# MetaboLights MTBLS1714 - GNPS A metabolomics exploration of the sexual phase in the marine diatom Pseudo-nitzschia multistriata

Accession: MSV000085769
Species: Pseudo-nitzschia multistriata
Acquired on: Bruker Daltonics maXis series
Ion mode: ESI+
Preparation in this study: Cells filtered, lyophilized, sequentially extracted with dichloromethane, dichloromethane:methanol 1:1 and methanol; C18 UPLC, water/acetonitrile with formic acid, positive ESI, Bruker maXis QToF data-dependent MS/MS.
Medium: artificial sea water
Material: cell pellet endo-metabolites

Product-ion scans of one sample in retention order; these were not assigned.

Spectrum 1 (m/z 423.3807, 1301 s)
large (> 15 %): [423.3809]
small (≤ 15 %): [421.3279	421.3645]

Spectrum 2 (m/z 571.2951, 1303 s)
large (> 15 %): [571.2944]
small (≤ 15 %): [569.4448]

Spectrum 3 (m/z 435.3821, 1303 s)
large (> 15 %): [433.3657	435.3803]
small (≤ 15 %): [433.3285	433.3981]

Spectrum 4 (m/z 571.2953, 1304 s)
large (> 15 %): [571.2949]
small (≤ 15 %): [569.4451]

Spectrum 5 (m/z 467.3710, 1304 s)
large (> 15 %): [465.3706	467.3714]
small (≤ 15 %): [368.3544	465.3364]

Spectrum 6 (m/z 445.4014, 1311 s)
large (> 15 %): [443.3346	443.3858	445.4018]
small (≤ 15 %): [86.0603	168.1394]

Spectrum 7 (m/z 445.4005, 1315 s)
large (> 15 %): [443.3340	443.3860	445.4016]

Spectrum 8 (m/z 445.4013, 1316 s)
large (> 15 %): [443.3344	443.3855	445.4011]
small (≤ 15 %): [138.0918]

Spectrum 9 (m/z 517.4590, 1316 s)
large (> 15 %): [459.4174	463.2818	515.4432	517.4580]
small (≤ 15 %): [123.0423	403.3578	460.4211	464.2853	515.4040]

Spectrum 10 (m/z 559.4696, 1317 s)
large (> 15 %): [557.4525	559.4690]
small (≤ 15 %): [557.4154	557.4888]

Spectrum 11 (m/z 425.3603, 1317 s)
large (> 15 %): [423.3447	425.3596]
small (≤ 15 %): [423.3802]

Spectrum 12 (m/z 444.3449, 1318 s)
large (> 15 %): [444.3450]
small (≤ 15 %): [110.0965	138.0914	168.1381	442.3601]
